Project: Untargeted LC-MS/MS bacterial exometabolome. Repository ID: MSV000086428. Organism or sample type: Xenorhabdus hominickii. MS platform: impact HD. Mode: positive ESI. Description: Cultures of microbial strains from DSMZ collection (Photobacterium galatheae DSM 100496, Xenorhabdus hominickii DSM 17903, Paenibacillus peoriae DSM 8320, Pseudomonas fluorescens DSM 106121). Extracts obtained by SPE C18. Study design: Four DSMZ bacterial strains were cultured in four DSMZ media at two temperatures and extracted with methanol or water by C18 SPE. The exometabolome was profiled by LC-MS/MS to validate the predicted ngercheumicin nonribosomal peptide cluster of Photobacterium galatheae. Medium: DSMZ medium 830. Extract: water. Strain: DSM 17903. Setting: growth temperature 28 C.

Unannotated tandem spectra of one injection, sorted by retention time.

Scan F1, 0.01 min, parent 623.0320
#mz|rel. int. (%)
287.931|4
289.927|7
291.922|4
331.940|14
351.949|9
353.943|5
373.952|4
393.961|23
395.958|5
413.968|17
415.963|15
455.981|20
457.978|7
475.988|24
477.983|39
478.982|4
540.004|100
541.006|12
558.015|33
559.016|4
623.033|91

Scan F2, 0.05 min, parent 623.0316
#mz|rel. int. (%)
331.941|6
351.947|6
353.945|5
393.960|13
413.968|9
415.964|11
455.980|14
457.977|5
475.988|16
477.984|31
540.003|73
541.006|8
558.015|28
623.033|100

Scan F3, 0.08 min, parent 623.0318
#mz|rel. int. (%)
289.925|5
331.939|6
351.947|5
393.960|14
413.968|9
415.965|10
455.981|12
457.978|4
475.988|18
477.983|23
540.003|77
541.006|9
558.013|27
559.017|4
623.032|100

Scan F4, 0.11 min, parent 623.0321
#mz|rel. int. (%)
289.925|4
331.939|7
351.947|5
393.961|12
413.967|8
415.962|10
455.981|12
457.974|5
475.988|16
477.984|29
540.004|79
541.004|8
558.014|28
623.032|100

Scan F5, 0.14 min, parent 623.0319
#mz|rel. int. (%)
331.940|7
351.948|5
353.942|4
393.960|11
413.970|9
415.964|9
455.981|11
457.979|3
475.989|13
477.985|28
540.003|72
541.006|8
558.015|25
623.032|100

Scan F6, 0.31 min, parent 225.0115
#mz|rel. int. (%)
82.006|6
94.980|11
108.014|5
110.030|38
111.012|5
112.009|100
113.015|5
114.025|60
115.027|7
116.951|5
122.032|9
130.012|5
134.032|8
136.042|5
138.018|11
167.059|8
179.063|13
180.061|5
195.060|4

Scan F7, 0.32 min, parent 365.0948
#mz|rel. int. (%)
98.016|6
112.009|14
116.030|7
132.949|15
142.997|22
146.967|8
152.023|6
174.011|15
185.014|24
185.986|5
195.051|5
203.027|100
204.032|6
213.978|5
227.017|5
229.109|5
234.059|10
235.056|11
243.972|5
244.060|5
283.111|16
365.095|94

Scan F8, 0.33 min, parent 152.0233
#mz|rel. int. (%)
79.976|5
92.963|4
106.993|7
109.010|5
109.993|47
128.007|17
134.009|6
134.994|100
135.994|4
152.024|38

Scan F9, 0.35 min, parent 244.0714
#mz|rel. int. (%)
83.998|12
86.012|6
94.980|6
112.009|100
112.994|10
116.031|17
132.029|13

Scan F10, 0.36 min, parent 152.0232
#mz|rel. int. (%)
79.976|5
81.992|6
92.962|4
106.993|9
109.994|59
128.008|18
134.010|8
134.994|100
135.997|7
152.023|38

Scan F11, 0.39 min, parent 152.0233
#mz|rel. int. (%)
79.975|9
92.964|11
106.993|7
108.002|9
109.009|5
109.994|73
128.008|17
134.010|6
134.994|100
135.999|14
152.024|43

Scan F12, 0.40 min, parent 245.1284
#mz|rel. int. (%)
70.014|12
83.997|32
84.032|10
86.013|35
86.050|35
95.014|6
98.051|6
112.010|38
116.031|20
132.028|100
133.028|6
134.061|5
141.033|10
151.088|24
152.092|5
181.068|6
184.066|5
197.102|25
198.099|5
200.992|5
227.076|6
243.116|7

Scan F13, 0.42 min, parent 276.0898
#mz|rel. int. (%)
83.997|11
96.000|19
96.983|5
98.015|10
98.932|7
108.988|7
116.946|6
126.016|23
127.000|4
138.019|100
139.021|7
144.031|36
150.936|4
152.971|5

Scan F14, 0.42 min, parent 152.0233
#mz|rel. int. (%)
67.962|5
70.890|8
79.976|6
90.902|6
91.002|4
92.003|7
106.997|17
108.002|20
108.037|5
109.993|43
126.016|4
128.006|11
134.011|7
134.994|100
135.982|7
136.001|12
137.009|5
152.024|34

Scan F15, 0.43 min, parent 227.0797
#mz|rel. int. (%)
70.015|14
72.887|6
83.997|96
86.048|6
102.012|6
104.989|8
110.030|7
112.012|10
116.031|100
125.030|7
132.044|7
132.921|6
133.045|9
137.073|12
153.069|7
158.997|5
162.999|11
180.999|6
181.070|10
183.083|10
184.080|5
209.106|5

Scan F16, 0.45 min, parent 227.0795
#mz|rel. int. (%)
70.014|24
83.997|100
84.998|6
110.029|9
116.030|71
125.031|5
130.013|7
133.047|4
153.068|5
162.996|5
176.958|5
181.069|11

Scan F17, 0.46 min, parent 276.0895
#mz|rel. int. (%)
83.999|7
96.000|15
96.983|6
98.016|9
98.932|6
108.988|6
116.946|5
126.017|26
127.001|4
138.019|100
139.023|9
144.030|42
150.935|5
152.973|5

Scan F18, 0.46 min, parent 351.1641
#mz|rel. int. (%)
83.996|8
86.050|21
128.070|23
135.042|8
138.018|10
144.031|9
154.016|21
164.075|54
165.079|7
168.072|16
189.095|10
196.106|10
202.045|19
206.992|10
212.103|38
230.116|100
231.118|14
267.114|91
268.118|16
297.128|20
315.140|30
333.153|7

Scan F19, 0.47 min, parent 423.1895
#mz|rel. int. (%)
83.997|20
86.050|11
126.015|15
128.070|10
130.013|24
138.018|25
148.026|35
152.075|10
164.074|59
165.077|11
186.048|13
194.092|18
196.105|17
212.105|31
227.078|11
230.117|99
243.023|12
293.133|14
338.161|10
339.141|100
369.152|17
387.165|42

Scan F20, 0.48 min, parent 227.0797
#mz|rel. int. (%)
70.014|32
83.997|100
85.001|5
116.031|51
125.032|13
181.067|18

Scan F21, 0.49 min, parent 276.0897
#mz|rel. int. (%)
83.997|4
96.000|13
98.017|8
98.931|7
108.987|7
116.946|7
126.016|19
134.959|5
138.019|100
139.023|6
144.030|46
150.935|5
152.975|6

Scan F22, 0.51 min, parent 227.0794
#mz|rel. int. (%)
70.014|42
83.997|100
84.999|6
104.991|5
116.030|59
125.033|14
153.068|7
181.068|24

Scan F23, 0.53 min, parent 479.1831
#mz|rel. int. (%)
126.017|31
138.019|100
139.022|10
144.031|30
168.035|25
169.038|4
186.047|27
204.061|34
298.074|6

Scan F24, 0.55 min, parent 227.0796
#mz|rel. int. (%)
70.014|60
71.016|4
83.997|100
85.000|4
116.030|49
117.033|4
125.032|29
153.068|11
181.069|63
182.068|6
209.066|10

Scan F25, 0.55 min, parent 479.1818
#mz|rel. int. (%)
126.017|30
138.019|100
139.023|8
144.030|40
168.034|27
186.048|24
204.061|21

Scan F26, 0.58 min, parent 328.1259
#mz|rel. int. (%)
91.008|13
96.985|10
103.011|14
104.991|11
111.998|14
120.042|70
130.028|14
132.044|76
143.022|17
144.045|16
149.025|24
161.036|29
162.059|18
166.055|21
178.057|13
198.065|16
244.074|11
246.091|27
264.104|100
265.107|16
292.101|60
310.113|31

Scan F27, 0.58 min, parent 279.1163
#mz|rel. int. (%)
84.992|7
86.013|8
98.931|28
103.012|12
107.008|17
116.946|18
120.041|100
121.045|13
132.028|48
133.031|4
134.960|10
136.038|7
146.026|10
152.973|9
163.053|5
173.041|5
174.025|5
191.056|6
261.071|4

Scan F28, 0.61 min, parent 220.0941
#mz|rel. int. (%)
67.002|6
83.002|5
85.017|4
90.009|20
95.005|9
96.037|11
97.979|11
98.931|100
115.994|5
116.946|67
124.038|40
130.029|7
132.008|12
134.960|50
142.050|13
152.973|54
158.027|5
160.971|4
184.069|8
202.083|8
214.997|7

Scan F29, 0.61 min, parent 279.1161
#mz|rel. int. (%)
86.014|11
98.931|18
103.011|9
107.007|6
116.946|17
120.041|100
121.045|7
132.029|37
134.960|11
136.039|8
146.024|12
152.972|10

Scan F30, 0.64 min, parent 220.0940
#mz|rel. int. (%)
69.977|7
83.003|4
85.018|6
86.049|4
90.008|9
95.005|15
96.033|4
97.980|17
98.931|100
99.936|5
112.034|6
113.017|4
116.946|84
124.036|46
130.029|10
134.959|60
142.050|15
152.973|51
158.025|6
160.970|4
184.070|6
202.081|11
